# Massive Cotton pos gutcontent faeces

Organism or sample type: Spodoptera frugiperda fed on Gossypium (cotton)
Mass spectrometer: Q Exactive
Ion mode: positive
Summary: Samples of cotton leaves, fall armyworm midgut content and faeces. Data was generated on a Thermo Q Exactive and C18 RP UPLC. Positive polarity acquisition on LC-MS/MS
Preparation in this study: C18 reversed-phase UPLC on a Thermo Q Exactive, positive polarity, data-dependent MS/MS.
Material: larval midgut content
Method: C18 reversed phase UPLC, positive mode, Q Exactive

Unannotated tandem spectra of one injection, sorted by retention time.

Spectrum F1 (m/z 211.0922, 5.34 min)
strong, above 40% of base peak	99.004,126.998
medium, 10-40%	128.019,147.050,108.988
weak, below 10%	80.993,145.008,95.086,133.042,109.101,69.070,165.160,193.159,71.095,68.953,134.951,105.004,125.010

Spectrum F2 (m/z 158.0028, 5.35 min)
strong, above 40% of base peak	125.003,111.969,106.992
medium, 10-40%	129.979,97.008,135.033,78.998,95.974
weak, below 10%	139.963,56.965,70.942,117.023,158.003,60.045,113.964,70.921,115.965,112.076

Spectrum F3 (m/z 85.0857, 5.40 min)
strong, above 40% of base peak	69.071,58.066
medium, 10-40%	71.074
weak, below 10%	63.939

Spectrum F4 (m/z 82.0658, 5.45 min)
strong, above 40% of base peak	71.030,53.003
medium, 10-40%	62.024,67.990,53.998
weak, below 10%	82.066

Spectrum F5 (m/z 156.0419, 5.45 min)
strong, above 40% of base peak	156.042
medium, 10-40%	72.938,114.964,55.935,113.964,90.948,130.063,132.958
weak, below 10%	128.951,128.019,130.979,106.967,132.983,146.961,102.948,74.097,110.072,150.969

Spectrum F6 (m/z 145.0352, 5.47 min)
strong, above 40% of base peak	122.020
medium, 10-40%	121.967,84.960
weak, below 10%	75.027,104.009,86.097,93.037,62.930,68.878

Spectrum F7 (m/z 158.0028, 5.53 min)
strong, above 40% of base peak	125.003,106.992
medium, 10-40%	111.969,97.008
weak, below 10%	78.998,129.979,56.965,158.003,135.033,139.963,95.974,70.942,63.003,117.023,112.076,97.992,99.062

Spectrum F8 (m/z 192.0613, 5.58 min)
strong, above 40% of base peak	128.020,99.004,150.014
medium, 10-40%	126.998,110.009,132.004,80.993,123.965,122.020
weak, below 10%	169.035,108.988,146.030,147.992,100.025,156.978,151.035,86.993,152.937

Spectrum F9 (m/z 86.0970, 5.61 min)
strong, above 40% of base peak	86.097,69.071
medium, 10-40%	58.066,71.074
weak, below 10%	69.034

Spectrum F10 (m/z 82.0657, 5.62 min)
strong, above 40% of base peak	71.030,53.003
medium, 10-40%	62.025,53.998
weak, below 10%	82.066,67.990,80.035

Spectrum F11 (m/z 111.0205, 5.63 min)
strong, above 40% of base peak	88.005
medium, 10-40%	97.010,79.000
weak, below 10%	79.019,56.965,60.045,70.013

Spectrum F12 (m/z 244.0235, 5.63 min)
strong, above 40% of base peak	179.981,197.992
medium, 10-40%	122.020,100.025,202.997,82.014
weak, below 10%	203.060,161.971,220.906,99.004,84.960,202.895,104.909,221.008,221.070,128.951,150.029,52.003

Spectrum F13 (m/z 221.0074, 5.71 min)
strong, above 40% of base peak	179.981,197.992
medium, 10-40%	82.014,100.025
weak, below 10%	202.997,216.002,221.008,174.985,161.971,118.035,104.107,174.938,156.959,169.053,77.947,109.141,120.073,124.030

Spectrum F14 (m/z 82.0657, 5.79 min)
strong, above 40% of base peak	71.030,62.025
medium, 10-40%	53.003
weak, below 10%	53.998,82.066,67.990,65.977,73.972

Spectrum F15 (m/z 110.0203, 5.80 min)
strong, above 40% of base peak	87.005,77.999

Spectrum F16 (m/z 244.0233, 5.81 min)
strong, above 40% of base peak	179.981,197.992
medium, 10-40%	202.998,122.020,100.025
weak, below 10%	82.014,161.971,220.906,221.008,128.951,148.977,84.960,152.994,133.975,118.035,205.961,88.059,159.988

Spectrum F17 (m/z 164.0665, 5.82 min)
strong, above 40% of base peak	122.020
medium, 10-40%	100.025,82.014
weak, below 10%	104.009,118.035,141.051

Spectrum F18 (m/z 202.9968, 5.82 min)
strong, above 40% of base peak	179.981,197.992,100.025
medium, 10-40%	82.014,162.008,133.975,147.992,84.960,143.997
weak, below 10%	138.986,118.035,138.955,148.977,127.153,151.961,91.897

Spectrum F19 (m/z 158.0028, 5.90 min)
strong, above 40% of base peak	125.003,106.992
medium, 10-40%	97.008,78.998
weak, below 10%	111.969,115.964,158.003,63.003,116.968,116.976,56.965

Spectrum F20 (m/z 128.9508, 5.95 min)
strong, above 40% of base peak	59.061,71.086
medium, 10-40%	88.024,85.954

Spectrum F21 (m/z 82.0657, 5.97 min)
strong, above 40% of base peak	71.030
medium, 10-40%	62.025,53.003
weak, below 10%	80.035

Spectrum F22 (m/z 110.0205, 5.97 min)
strong, above 40% of base peak	87.005,77.999
weak, below 10%	72.938

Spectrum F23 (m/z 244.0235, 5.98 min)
strong, above 40% of base peak	179.981,197.992
medium, 10-40%	202.997,100.025,82.015
weak, below 10%	128.951,161.971,221.008,148.977,220.906,122.020,227.139,202.896,182.064,90.121,199.854,230.785,168.951

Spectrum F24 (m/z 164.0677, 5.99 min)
strong, above 40% of base peak	100.025,122.020,82.014
medium, 10-40%	118.035
weak, below 10%	141.051,140.030,123.041,164.071,104.009,119.975,79.060,130.087,133.057

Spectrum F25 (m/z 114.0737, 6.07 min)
strong, above 40% of base peak	91.058,73.047,72.938
medium, 10-40%	71.030,90.948,91.001
weak, below 10%	79.055,96.081,72.081,69.070,72.045

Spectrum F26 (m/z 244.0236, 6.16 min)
strong, above 40% of base peak	179.981,197.992
medium, 10-40%	202.997,100.025
weak, below 10%	82.014,220.906,128.951,133.975,148.977,221.008,97.054,161.971,146.961,126.955,157.966,134.104,70.026

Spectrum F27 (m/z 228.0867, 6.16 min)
strong, above 40% of base peak	163.940,186.956
medium, 10-40%	181.951,128.951,105.935,228.087,145.930,146.961,155.058
weak, below 10%	135.946,154.050,55.935,204.967,196.060,118.943,114.972,164.034,163.965

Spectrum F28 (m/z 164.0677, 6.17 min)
strong, above 40% of base peak	100.025
medium, 10-40%	82.014,118.035,123.041
weak, below 10%	141.051,122.019,136.075,140.030,141.033,146.070,101.083

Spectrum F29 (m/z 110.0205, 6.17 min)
strong, above 40% of base peak	87.005,77.999
weak, below 10%	72.938

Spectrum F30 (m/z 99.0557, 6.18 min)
strong, above 40% of base peak	99.056,88.005,77.999,72.045,87.005,71.050
medium, 10-40%	60.045,52.975,56.966,61.910
